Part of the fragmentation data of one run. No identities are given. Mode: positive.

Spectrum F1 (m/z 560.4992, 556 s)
M/Z	Int.
99.0823	13
102.0685	12
149.1323	13
166.1141	10
182.1152	11
185.1185	11
199.0566	11
205.2003	14
207.1240	12
211.0936	10
214.1690	11
224.0460	15
227.1781	12
228.1348	12
233.1531	12
235.1261	11
242.2106	13
251.1234	13
259.1563	11
270.2845	11
282.2776	15
298.2543	11
512.3027	10
515.2720	12
519.4180	12
532.7537	12
551.1196	11
560.5008	100

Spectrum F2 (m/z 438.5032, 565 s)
M/Z	Int.
86.0971	13
93.0723	12
97.0530	13
97.0942	10
100.1122	10
105.0700	12
113.0938	11
118.0859	10
121.0966	11
132.1027	11
133.0869	13
139.1184	15
149.1303	12
161.1284	11
173.0935	10
201.1633	11
208.1672	10
212.2337	11
233.1133	10
242.2880	16
251.2375	11
294.3148	20
302.1020	11
321.2217	11
326.3078	12
390.3658	10
419.3840	12
438.5021	100

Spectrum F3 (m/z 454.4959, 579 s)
M/Z	Int.
95.0821	10
101.0729	12
107.0852	10
112.1106	11
125.0014	10
165.1610	10
184.0702	25
189.0528	11
198.2259	13
203.1412	11
226.2563	12
227.2502	17
254.8259	12
258.2822	14
308.3441	10
309.3340	10
340.3205	20
341.3317	11
342.3197	11
350.0681	11
353.3636	11
425.4009	11
436.4888	18
437.3944	10
451.3265	12
452.3821	15
452.5127	29
454.4976	100

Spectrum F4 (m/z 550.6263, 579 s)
M/Z	Int.
104.0584	12
107.0811	14
121.0679	16
121.0964	15
134.1068	12
149.1300	13
179.1844	14
221.1842	13
228.1680	17
269.3117	16
282.3112	12
288.1255	13
311.3013	29
322.2086	15
328.3102	13
333.2015	14
366.2356	13
411.3791	26
453.4489	15
505.4827	17
508.5457	18
532.5388	13
533.5491	25
534.5478	16
534.6047	12
548.4970	14
548.6063	23
550.6276	100

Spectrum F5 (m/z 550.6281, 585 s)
M/Z	Int.
82.0653	11
98.9874	10
144.1158	12
181.1215	10
185.0781	11
213.1726	13
224.1058	11
239.1178	10
254.2836	10
258.1559	11
264.2689	10
270.2820	22
284.2886	10
292.2942	10
311.2955	29
349.2356	11
371.0905	10
375.3300	10
411.3828	11
437.4153	10
491.2298	10
492.5534	20
501.4374	10
502.4083	13
506.5068	12
548.3985	12
548.4401	10
550.6256	100

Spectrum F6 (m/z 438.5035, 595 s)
M/Z	Int.
86.0915	3
97.0686	3
105.0687	4
121.0987	3
123.0821	5
134.0609	3
138.1310	3
139.1128	4
151.1176	4
152.1407	3
160.0929	4
165.1602	3
212.1150	4
226.2507	3
241.8585	3
242.2866	4
252.2655	5
275.2390	3
291.3029	4
294.3176	6
297.3047	3
298.2662	5
318.2854	3
322.2126	3
340.3211	5
398.3438	4
406.4423	3
438.5028	100

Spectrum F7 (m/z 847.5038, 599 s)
M/Z	Int.
99.0785	3
120.9762	3
124.1008	3
167.0713	3
184.0728	75
185.0747	6
254.1570	4
297.1915	3
385.2263	3
407.3483	3
454.5012	4
486.3739	3
613.4288	4
615.5984	3
661.6125	4
662.6224	3
663.6572	4
666.6379	4
667.6411	5
683.6476	3
684.6515	5
685.6524	4
686.6489	3
714.4384	4
786.5921	4
843.6791	3
845.7084	4
847.5053	100

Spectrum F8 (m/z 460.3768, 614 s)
M/Z	Int.
125.0705	9
125.0905	10
135.0825	11
143.0875	11
149.1011	9
162.9883	9
165.0938	9
198.1298	10
234.1949	16
251.2343	10
291.1232	21
311.2919	9
319.2721	12
331.2020	12
390.2013	9
399.3086	9
405.2931	10
407.8864	11
417.3562	11
418.3276	41
419.3340	17
438.4974	12
442.3605	11
442.4565	10
455.1570	12
457.3470	10
458.3092	9
460.3755	100

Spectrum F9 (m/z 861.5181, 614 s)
M/Z	Int.
103.0713	9
184.0725	77
188.1193	10
214.1491	8
237.1366	9
268.0023	9
329.2045	9
367.3669	8
368.2627	8
379.2843	9
386.2885	8
414.2743	8
427.3594	8
502.3376	8
563.4527	8
577.5202	12
641.4669	10
674.6257	10
674.8000	9
675.5386	9
675.6121	15
680.6577	10
831.7014	8
858.6031	12
858.6709	8
859.5448	9
859.6005	9
861.5180	100

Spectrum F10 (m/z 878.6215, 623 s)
M/Z	Int.
87.0441	19
121.1054	15
146.0489	15
168.0854	14
184.0771	63
219.1230	15
227.2057	14
252.2670	19
264.2686	29
266.2921	15
272.2578	20
283.2678	23
283.2902	27
284.0303	15
305.9861	32
312.2854	16
445.4179	14
507.4982	23
518.4905	100
519.4954	38
520.5037	21
536.5048	80
536.6071	14
537.5051	29
573.4559	15
657.6586	16
690.6638	19
699.5515	18

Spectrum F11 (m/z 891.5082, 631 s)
M/Z	Int.
124.0831	6
184.0726	8
191.0892	5
199.1691	6
207.1787	5
255.2254	10
269.1391	4
274.8202	7
283.0132	9
306.0254	6
311.2882	5
330.7390	6
349.2023	5
449.2263	6
483.3887	5
520.5112	5
523.6179	5
589.4903	5
704.6323	5
708.4895	5
756.5479	5
787.6207	5
809.5730	4
855.4581	5
887.6522	6
888.7051	5
889.9500	5
891.5084	100

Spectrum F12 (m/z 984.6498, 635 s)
M/Z	Int.
130.0957	20
130.1574	32
399.2834	33
400.2914	11
409.2707	17
427.2796	50
509.3254	12
594.4097	25
612.4235	49
613.4285	11
614.4345	12
622.4008	13
640.4202	22
740.4679	31
741.4739	13
754.4860	16
807.5474	16
808.5493	15
825.5613	93
826.5619	100
826.6603	14
827.5585	25
835.5460	13
836.5363	11
853.5513	92
854.5600	49
855.5696	11
856.5713	13

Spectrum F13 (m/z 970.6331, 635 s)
M/Z	Int.
118.0865	25
119.0927	17
328.2214	24
399.2894	24
400.2828	17
409.2708	15
427.2797	34
428.2863	27
527.3389	16
572.6069	14
594.4118	18
612.4208	48
613.4260	29
640.4138	40
641.4227	23
712.4706	18
740.4656	36
741.4749	19
742.4799	15
754.4824	17
755.2111	14
807.5446	38
825.5567	90
826.5596	52
827.5753	25
853.5521	100
854.5579	59
855.5554	24

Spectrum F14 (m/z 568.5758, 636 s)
M/Z	Int.
93.0694	17
97.0991	32
116.0835	23
125.1062	19
133.0389	21
164.0969	18
227.1969	19
236.2305	20
253.2140	19
264.2708	47
282.2834	17
282.3123	17
283.1743	24
284.3011	34
300.2877	20
311.2951	19
312.3218	21
328.0807	17
386.3672	20
436.3735	17
439.4434	19
445.4769	20
507.3092	17
507.5331	17
538.5524	19
550.5602	55
566.6191	23
568.5820	100

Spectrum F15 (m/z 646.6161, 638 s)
M/Z	Int.
93.0722	8
109.0650	9
125.0764	9
126.1018	8
144.0879	8
159.1185	8
212.2653	8
233.1525	8
252.2678	7
253.2673	8
254.2838	8
262.2532	12
264.2675	100
265.2711	20
280.2688	14
282.2769	39
319.2187	9
441.2909	8
442.3100	8
466.4473	8
519.3781	8
547.8495	8
610.5930	8
628.6034	11
629.5943	9
643.4706	9
644.5312	8
646.6206	55

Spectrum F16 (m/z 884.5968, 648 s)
M/Z	Int.
196.1289	24
210.1596	17
214.1463	48
227.1987	17
305.9807	25
314.1926	23
328.2149	18
395.2856	22
399.2821	20
413.3028	19
427.2819	25
441.2927	16
527.3394	23
541.3540	42
594.4200	19
613.4185	22
626.4360	32
654.4316	19
656.4257	17
754.4952	39
755.4903	32
821.5625	17
822.5735	26
839.5693	100
840.5798	51
841.5861	22
867.5676	52
868.5750	41

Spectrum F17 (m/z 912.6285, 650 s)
M/Z	Int.
196.1337	21
227.2015	15
228.1568	15
399.2821	14
413.3046	22
414.3004	30
427.2794	18
509.3979	12
541.3519	15
541.4303	12
558.3692	13
600.5275	12
612.4298	13
626.4385	14
627.4363	20
654.4354	20
655.3419	12
655.4322	18
754.4838	25
821.5575	24
839.5754	100
840.5762	38
841.6185	15
867.5626	49
868.5645	36
869.5751	15
909.8146	13
912.6266	53

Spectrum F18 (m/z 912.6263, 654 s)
M/Z	Int.
196.1310	11
395.2950	11
399.2854	31
409.2755	11
413.3019	27
423.2819	13
427.2829	22
441.2934	43
541.3484	23
608.4250	27
612.4180	24
626.4316	27
627.4412	22
640.4178	26
654.4377	20
655.4321	13
754.4796	32
755.4861	18
768.5011	27
769.5026	12
821.5688	16
839.5734	100
840.5753	65
841.5751	18
867.5644	83
868.5684	46
908.5296	13
912.6195	39

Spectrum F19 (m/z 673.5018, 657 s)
M/Z	Int.
95.0851	11
119.0853	16
123.0887	13
135.0963	11
144.1145	11
184.0726	28
197.2493	11
198.0514	11
201.1659	14
264.2704	11
283.2709	12
346.9143	12
386.3002	11
386.3314	11
395.3793	13
533.3881	11
534.4261	14
551.4987	11
586.5887	13
617.0397	11
654.4300	10
670.6335	11
670.6459	19
671.3134	11
671.5074	21
671.5658	12
671.6171	17
673.4987	100

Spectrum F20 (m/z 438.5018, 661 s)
M/Z	Int.
132.1001	10
135.0779	8
139.1136	8
148.1148	8
149.1350	8
160.1282	7
161.0930	7
165.1655	7
172.1140	8
191.1497	7
200.1957	7
214.2554	7
218.2028	8
222.1137	8
226.2549	7
228.2283	7
235.2089	7
242.1771	7
242.2420	10
249.2155	8
270.3242	7
318.2784	7
359.2813	7
392.3482	7
404.3691	8
414.0154	7
436.2317	8
438.5023	100

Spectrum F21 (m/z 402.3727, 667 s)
M/Z	Int.
52.0526	14
92.0546	11
95.0827	10
105.0724	14
132.0794	41
137.1019	10
138.0509	11
144.9957	11
150.0927	100
162.1261	14
167.1455	12
173.0955	12
184.0727	21
185.0859	10
197.1511	11
197.1902	10
205.1546	12
265.2783	12
283.2682	17
285.2777	11
311.2875	10
315.1291	10
341.0956	14
349.3167	15
350.3764	11
359.3293	10
400.4085	14
402.3753	69

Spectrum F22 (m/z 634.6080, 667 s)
M/Z	Int.
94.0642	25
107.0861	26
116.0680	24
118.0877	19
124.0894	24
137.0950	19
137.1304	20
144.0971	20
152.0791	23
175.1467	19
179.1443	22
225.1332	19
233.2218	19
249.1835	20
254.2417	19
261.1889	20
264.2689	100
265.2729	37
284.3049	19
345.3195	22
431.5145	20
492.4943	24
559.5604	19
602.5041	20
632.4912	26
632.6093	64
632.7050	26
634.6031	26

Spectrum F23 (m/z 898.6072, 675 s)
M/Z	Int.
211.1139	42
308.2196	37
330.2289	31
395.2862	43
413.3012	85
414.3093	42
441.2886	48
516.7983	37
537.3425	30
542.3676	36
555.3634	35
627.4432	59
640.4534	51
641.4692	60
654.5254	33
655.4327	31
685.5710	29
768.4940	49
769.5136	38
783.5190	42
835.5914	51
835.6771	36
853.5789	88
854.5880	84
855.5817	43
881.5941	100
882.8233	31
896.7039	33

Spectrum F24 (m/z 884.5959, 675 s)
M/Z	Int.
168.9830	43
175.0916	45
184.0733	37
210.1514	37
310.2027	72
367.2670	38
395.2856	44
399.2824	60
413.2966	100
428.2959	69
441.2913	57
513.3381	42
541.3376	54
555.3635	56
627.4434	43
640.4188	49
654.4492	62
669.4542	43
754.4931	60
754.6507	39
756.4756	76
821.5380	42
839.5760	65
840.5680	40
841.5643	51
853.6147	37
867.5687	84
881.5932	49

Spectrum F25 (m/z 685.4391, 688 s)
M/Z	Int.
111.1134	9
121.1011	8
147.1200	9
177.1102	9
184.0713	9
191.1308	8
239.1107	9
264.2671	8
281.0746	8
283.1811	10
286.3174	9
295.1020	8
297.0927	8
355.0725	11
363.1050	10
370.3452	9
371.2486	10
400.2552	8
417.9202	9
429.2812	8
454.3951	8
588.8016	9
609.3997	8
618.5205	9
637.2859	10
682.5847	19
683.4337	10
685.4342	100

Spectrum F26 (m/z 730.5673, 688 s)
M/Z	Int.
99.0767	7
105.9631	5
109.1021	9
111.1151	5
184.0742	100
185.0821	9
193.1616	6
252.2763	7
253.2489	5
264.2703	15
282.2837	5
294.1773	6
308.2996	5
337.2814	9
487.7876	5
521.5071	5
532.5192	14
589.5607	5
590.5276	7
591.5372	14
591.5923	7
623.6304	5
685.4332	10
687.4445	9
721.5721	5
727.6292	5
728.5411	5
728.5985	6

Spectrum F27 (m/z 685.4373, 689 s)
M/Z	Int.
95.0873	10
133.0873	10
174.1474	8
184.0704	8
204.1320	8
222.1795	8
243.0601	9
257.2538	9
267.0017	12
281.0482	9
287.1490	10
297.0896	9
298.3135	10
300.0573	9
311.3313	12
373.3815	9
388.7548	10
405.4742	10
424.3823	9
429.2821	9
547.4752	24
595.5046	8
609.4094	9
617.5106	8
682.5925	10
683.4330	8
683.6384	14
685.4335	100

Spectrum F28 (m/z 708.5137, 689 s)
M/Z	Int.
152.1485	16
152.8752	15
184.0756	68
214.1555	16
251.2065	16
285.2658	17
291.2393	30
337.1696	16
397.2468	20
435.3075	25
439.1481	15
451.4423	18
466.5431	16
495.2642	36
495.3645	21
496.2657	28
551.3339	71
552.3397	16
565.5615	24
602.5804	20
607.3901	100
608.3910	42
663.4589	84
664.4516	19
665.4598	16
704.7876	20
705.5002	19
705.5635	17

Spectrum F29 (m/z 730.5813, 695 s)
M/Z	Int.
130.1612	6
166.0943	5
184.0741	70
191.1831	5
196.2070	5
264.2669	28
265.2758	5
337.2721	6
339.2911	6
340.3105	5
369.3705	4
403.2395	5
521.5150	5
532.5099	19
534.5186	6
538.5083	5
550.5159	11
551.5295	7
589.5300	6
590.5267	10
591.5282	16
592.5886	5
685.4363	50
685.5478	4
686.4406	100
686.5245	5
687.4473	34
688.4440	12

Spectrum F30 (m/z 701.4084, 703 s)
M/Z	Int.
103.1217	10
126.1062	9
133.0868	12
153.1599	9
155.0055	12
184.0708	43
238.1415	11
264.2665	10
265.2497	11
292.3011	11
339.2872	26
420.3447	9
422.2827	12
460.7163	9
482.5323	10
522.5221	9
523.5267	9
551.3282	11
561.5208	10
598.5839	10
607.3869	15
640.5303	9
643.5927	10
660.4949	9
699.3339	11
699.5216	11
699.5916	10
701.4109	100

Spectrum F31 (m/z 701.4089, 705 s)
M/Z	Int.
89.0584	12
93.0683	8
155.0102	7
184.0721	26
189.1239	8
209.1115	11
269.2531	9
302.3053	9
303.2600	10
311.2810	8
313.3149	8
339.2879	20
340.2963	7
364.2830	8
374.3486	8
522.5217	8
532.5386	8
551.3201	18
554.4477	9
561.2789	7
605.5565	10
615.9680	7
630.5228	8
663.4794	7
699.4984	14
699.5604	8
699.6031	8
701.4073	100

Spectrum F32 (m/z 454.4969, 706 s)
M/Z	Int.
105.0686	7
107.0729	10
123.1150	11
125.0769	9
149.0960	9
155.1391	8
191.1907	12
198.2274	9
226.2540	23
230.2475	8
254.2822	11
258.2752	10
259.1596	7
259.2748	9
280.2974	7
282.3254	11
288.2740	9
296.3317	9
308.2756	9
310.3522	7
315.6979	9
364.2993	9
367.2367	8
385.2728	7
436.4905	12
451.0900	7
452.5171	38
454.4952	100

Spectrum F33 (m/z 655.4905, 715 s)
M/Z	Int.
79.0503	13
82.0690	13
86.1082	13
109.0734	12
115.1066	11
119.0816	10
247.2425	10
248.2437	12
252.2681	12
262.0545	13
264.2695	28
266.2836	17
267.2707	11
268.3056	10
277.2114	10
279.2388	10
282.2800	11
311.3024	15
354.1679	11
377.2971	9
536.5698	10
608.6006	10
610.5470	17
617.6007	11
618.6110	10
635.6100	10
652.6160	11
655.4902	100

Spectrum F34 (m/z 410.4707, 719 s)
M/Z	Int.
86.0951	14
105.0707	12
109.0661	18
111.1173	13
115.0724	12
121.0636	13
125.0059	15
149.0695	15
164.1092	12
171.0619	12
184.0735	25
200.2420	12
201.1263	13
207.1185	12
228.2294	13
256.2654	12
264.2752	12
266.2866	12
280.2992	27
281.3035	21
282.3112	14
312.3353	16
365.1941	12
368.1479	12
368.3081	12
381.1948	12
394.4610	13
410.4716	100

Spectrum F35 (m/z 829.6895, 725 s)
M/Z	Int.
85.0638	14
104.1033	12
117.0945	13
165.1114	47
166.1010	34
167.1193	14
170.0992	11
184.0739	100
185.0823	22
223.9725	16
241.2133	15
252.2688	12
264.2680	40
266.0960	12
311.2994	11
337.2825	12
375.2079	12
551.5091	14
575.5070	13
630.6144	32
630.6224	19
631.6198	21
632.6278	15
648.6280	73
649.6435	18
685.3394	12
689.6144	12
829.6901	13

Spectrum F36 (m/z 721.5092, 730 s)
M/Z	Int.
81.0692	8
86.0936	9
90.1086	9
116.0686	10
124.9996	8
184.0736	100
215.1339	10
239.2402	14
259.0933	7
358.0322	9
405.2898	9
481.3510	8
495.2675	19
510.5673	9
551.3440	16
552.4479	8
572.5353	10
576.5154	8
577.5208	13
578.5257	9
579.5394	9
580.5377	12
608.4122	10
610.5305	8
663.4554	10
685.4402	19
691.3057	8
718.6917	8

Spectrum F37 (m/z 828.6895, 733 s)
M/Z	Int.
86.0952	8
162.9628	10
165.0732	8
166.0961	9
177.1310	9
184.0725	100
184.1152	9
264.2689	25
264.3214	9
265.2708	25
281.3136	10
282.2805	8
331.2235	9
476.3085	8
546.5149	9
618.6080	8
619.4069	8
619.6222	9
630.6210	17
631.6201	27
648.6253	12
649.6401	9
687.6237	10
689.6372	9
724.9705	8
809.5787	8
810.6832	29
826.6402	9

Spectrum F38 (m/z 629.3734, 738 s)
M/Z	Int.
86.0951	11
97.0978	19
118.0835	20
121.0963	14
124.0908	14
143.0801	15
148.0952	12
149.0959	11
154.0367	12
235.2054	22
264.2920	22
265.2138	10
269.2725	14
277.2241	16
280.2664	11
300.2867	11
307.3094	12
313.2804	17
317.2093	13
350.3097	16
495.3972	11
497.2695	18
509.5485	18
553.3385	15
584.4040	11
627.5289	19
627.5528	15
629.3712	100

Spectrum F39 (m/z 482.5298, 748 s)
M/Z	Int.
85.1016	3
97.1003	2
118.0492	2
127.1175	2
216.1377	2
226.2514	4
227.2526	4
230.2493	4
231.2538	3
240.2754	2
241.2785	5
254.2841	16
255.2880	4
256.2613	2
258.2797	8
259.2914	2
282.3133	6
287.3169	2
310.3685	2
319.2991	2
366.4037	2
408.4568	2
424.9713	2
447.5220	2
464.5222	15
465.5192	8
480.5495	16
482.5300	100

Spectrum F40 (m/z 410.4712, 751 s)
M/Z	Int.
121.1028	8
125.0002	10
149.0221	10
151.1050	9
159.0705	8
159.1608	10
171.1214	8
172.1136	8
184.0678	9
186.1837	13
189.0143	8
189.1647	15
191.1850	13
196.1309	9
216.0669	8
224.1173	11
228.0807	10
228.2218	8
240.2777	10
242.2816	14
265.1327	9
301.2137	9
304.1117	10
326.2600	9
349.3056	9
370.2136	8
408.3288	13
410.4707	100

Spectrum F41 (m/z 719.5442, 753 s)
M/Z	Int.
63.9311	7
109.1016	8
113.1339	7
116.0876	9
120.0728	8
125.1314	8
126.0527	7
133.1052	6
177.1205	7
184.0740	22
225.0685	6
239.2373	12
247.8116	8
259.9831	8
261.1703	6
265.2577	7
313.2660	9
323.2982	7
340.3003	8
350.3103	8
393.2424	7
520.5341	7
576.5192	6
577.5197	100
578.5185	32
580.5251	10
605.5519	8
716.7838	7

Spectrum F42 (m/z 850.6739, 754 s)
M/Z	Int.
117.0901	13
164.0076	9
181.1031	15
184.0702	20
199.1721	16
219.1259	13
227.1959	13
243.1558	11
255.2278	9
281.0540	12
309.2788	12
325.6905	12
345.2395	11
350.0651	9
426.2837	13
479.1985	14
503.3097	10
509.3391	10
577.5923	11
606.5285	10
668.6211	10
669.2864	11
670.6087	10
785.5981	12
846.5980	10
848.4909	12
848.6762	9
850.6755	100

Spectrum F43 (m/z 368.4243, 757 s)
M/Z	Int.
81.0689	13
88.0782	11
95.0841	10
107.0873	21
113.0577	11
119.0836	19
124.9970	13
151.1468	13
161.1307	13
171.1191	11
181.0653	13
187.1473	15
189.1240	11
199.0764	14
213.1146	11
230.1511	10
236.1608	11
245.1058	11
254.0428	10
265.2529	11
271.0959	12
276.1332	10
294.2891	11
310.3384	13
320.3026	11
324.3270	37
327.2055	13
368.4255	100

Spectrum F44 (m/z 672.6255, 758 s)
M/Z	Int.
125.1103	18
133.0913	21
152.0940	15
154.1010	19
157.0814	18
165.0987	19
166.0951	17
209.1115	18
212.2449	21
230.1360	16
264.2646	16
283.2606	16
288.1594	15
302.2570	16
318.3135	15
349.1390	15
371.2169	17
427.3753	15
430.2897	15
461.3777	16
577.5244	25
612.5589	16
628.0097	15
652.6169	21
669.3829	21
669.5083	21
670.6182	16
672.6223	100

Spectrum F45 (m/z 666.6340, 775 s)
M/Z	Int.
82.0797	8
87.0421	6
125.1503	8
177.1811	6
183.1711	6
211.2093	6
252.2697	39
255.2386	6
264.2674	100
265.2712	17
282.2848	18
297.1707	7
310.2367	6
311.3063	10
327.2093	6
358.2906	7
362.3172	6
367.3740	6
368.3035	6
392.3437	6
509.2662	6
533.9018	6
589.4319	7
605.0546	7
618.6089	10
628.6069	9
629.6102	8
663.3534	7

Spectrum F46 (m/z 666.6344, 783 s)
M/Z	Int.
101.0667	5
118.0681	6
125.1278	6
162.1943	7
189.1973	6
191.1436	6
219.8376	6
248.2303	5
252.2666	33
253.2731	13
264.2676	100
264.3037	9
265.2695	29
282.2776	15
283.2764	7
289.2023	6
311.2947	11
338.2707	5
370.3586	6
381.3375	6
385.3851	7
617.6081	5
624.5529	8
630.6197	10
646.6063	6
647.6192	7
648.6344	16
663.4260	5

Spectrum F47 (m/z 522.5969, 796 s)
M/Z	Int.
87.0461	3
125.0018	3
125.0658	3
184.0761	2
184.1031	2
199.0174	3
200.0985	2
202.0378	2
207.1156	2
217.0764	2
219.0931	2
230.1480	2
250.8653	3
255.2353	4
270.0919	3
270.3105	6
292.2770	3
298.9964	2
353.3635	2
364.9243	2
377.9261	2
382.3443	3
399.0538	2
427.2477	2
440.3634	2
459.8119	3
482.3442	2
522.5977	100

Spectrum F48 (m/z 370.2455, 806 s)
M/Z	Int.
97.0997	7
107.0626	8
124.0863	100
125.0893	19
148.9091	7
157.0240	7
165.1097	10
175.1206	7
189.1102	8
197.0593	7
207.0469	7
213.9365	7
215.0952	7
229.9052	10
238.9333	8
246.8984	8
247.1663	7
254.8131	7
267.9434	7
268.2586	22
272.1564	7
275.9085	8
292.9367	10
300.8830	8
311.8247	7
314.8966	7
357.1664	8
366.8606	7

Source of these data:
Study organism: Homo sapiens
Instrument: maXis
Material: fermented food
Food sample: FF13
Study: CF Sputum vs. Food
MassIVE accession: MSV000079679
